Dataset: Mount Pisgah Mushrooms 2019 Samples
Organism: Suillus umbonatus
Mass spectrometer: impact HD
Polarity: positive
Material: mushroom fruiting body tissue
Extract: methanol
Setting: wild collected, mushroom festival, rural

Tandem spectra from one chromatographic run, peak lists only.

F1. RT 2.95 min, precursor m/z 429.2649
86.0676=34%
110.0462=3%
116.0455=25%
117.0504=2%
120.0546=2%
130.0627=3%
142.0094=4%
159.0691=3%
170.0401=9%
173.1082=100%
174.1114=15%
183.0936=2%
188.0516=4%
201.1058=41%
202.1077=4%
229.1391=6%
314.1971=2%

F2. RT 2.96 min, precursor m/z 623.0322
269.9235=4%
289.9315=7%
331.9433=10%
351.9517=6%
393.9636=16%
413.9727=12%
415.9659=10%
455.9820=16%
457.9819=6%
475.9898=20%
477.9862=29%
540.0040=83%
541.0059=8%
558.0145=26%
623.0316=100%

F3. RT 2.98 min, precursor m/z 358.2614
69.0388=3%
86.0678=100%
87.0709=6%
95.0574=2%
120.0549=4%
129.0785=3%
130.0285=3%
130.0419=3%
132.0786=5%
144.0579=2%
159.0705=3%
170.0387=5%
171.0406=3%
175.0941=3%
199.1622=43%
200.1647=2%
227.1597=6%
245.1707=11%
255.0515=8%
256.0531=2%
281.0815=2%
327.0930=2%

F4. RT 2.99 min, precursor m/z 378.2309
72.0500=15%
86.0676=82%
87.0715=6%
103.0301=9%
110.0450=7%
120.0560=100%
121.0610=14%
132.0783=11%
136.0513=24%
166.0650=11%
170.0397=9%
176.0868=18%
185.0813=10%
185.1457=45%
186.0733=11%
188.0555=5%
213.1445=7%
221.1098=6%
229.1385=13%
231.1545=5%
233.1467=20%
239.0684=6%
262.1283=8%
263.1263=5%
265.1426=8%
272.1169=5%
337.1970=5%
376.1662=5%

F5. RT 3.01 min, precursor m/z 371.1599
86.0681=2%
120.0560=4%
166.0655=3%
175.0671=4%
188.0761=2%
189.0836=100%
190.0872=8%
201.0848=2%
202.0922=3%
215.1021=6%
216.1064=3%
244.1066=2%
329.1759=46%
330.1796=9%
355.1931=2%
371.1589=17%

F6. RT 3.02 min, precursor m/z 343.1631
84.0160=4%
98.9871=4%
125.9993=22%
127.0076=26%
128.0082=12%
129.0033=11%
143.0050=6%
169.1133=5%
170.0542=5%
171.0232=3%
171.0633=3%
182.0411=3%
183.0394=4%
185.0793=56%
186.0816=41%
187.0761=13%
204.0463=3%
225.0625=3%
237.1258=4%
238.1285=7%
279.0604=3%
280.1551=4%
297.2067=5%
309.0759=5%
324.1487=5%
327.0885=3%
341.1428=3%
343.1632=100%

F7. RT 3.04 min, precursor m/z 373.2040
175.0670=3%
188.0755=2%
189.0835=74%
190.0865=9%
201.0839=2%
202.0918=3%
215.1012=6%
216.1071=2%
244.1064=2%
329.1758=41%
330.1793=8%
373.2038=100%

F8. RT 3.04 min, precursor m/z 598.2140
118.0396=12%
120.0559=10%
129.0417=7%
146.0378=100%
147.0405=11%
157.0396=12%
172.0551=10%
189.0831=6%
215.0642=6%
217.0790=11%
233.0772=6%
236.0909=12%
257.0794=6%
258.1090=6%
259.0569=20%
259.0941=11%
261.0733=33%
262.0754=7%
265.0738=11%
277.0684=30%
282.1000=26%
285.0751=6%
297.0963=6%
302.1011=12%
351.1248=9%
362.0950=12%
397.1329=9%
442.1581=12%

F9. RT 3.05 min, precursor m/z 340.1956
124.9922=2%
125.9999=17%
127.0080=49%
128.0125=2%
157.0447=2%
170.0535=3%
185.0790=100%
186.0828=11%
187.0764=2%
237.1271=13%
296.2034=14%
338.1960=3%

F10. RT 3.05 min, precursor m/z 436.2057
69.0392=4%
75.9921=3%
84.0151=2%
86.9613=2%
111.0914=6%
115.9912=27%
120.0558=2%
129.0415=3%
130.0262=4%
142.0095=4%
143.9887=24%
145.0383=3%
162.0009=100%
163.0036=7%
163.9981=4%
170.0077=2%
179.0279=3%
187.0964=40%
188.0987=4%
245.0439=3%
290.1284=11%
307.1569=4%
361.1709=8%

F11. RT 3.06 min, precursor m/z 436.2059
69.0389=6%
84.0155=7%
86.9981=4%
111.0906=6%
115.9910=28%
129.0420=6%
130.0260=23%
142.0096=3%
143.0664=11%
143.9889=26%
145.0383=6%
159.0626=12%
161.0787=21%
162.0010=100%
163.0038=8%
163.9973=6%
169.0851=8%
177.0134=7%
186.1132=9%
187.0959=37%
188.1007=5%
272.1188=17%
289.1444=3%
290.1302=17%
291.1329=3%
307.1553=3%
361.1699=16%
362.1736=4%

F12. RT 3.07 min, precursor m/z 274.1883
67.0228=15%
71.0185=5%
74.0303=37%
79.0259=9%
81.0405=51%
84.0147=8%
91.0252=4%
93.0416=22%
95.0576=100%
96.0611=8%
102.0282=28%
103.0289=5%
109.0758=15%
110.0440=4%
120.0411=40%
136.9981=4%
142.0487=4%
144.0573=5%
147.0951=4%
170.0420=4%
181.0500=4%
182.0642=4%
193.0724=4%
210.1682=13%
231.1307=4%
244.0802=4%
256.1770=9%
274.1878=4%
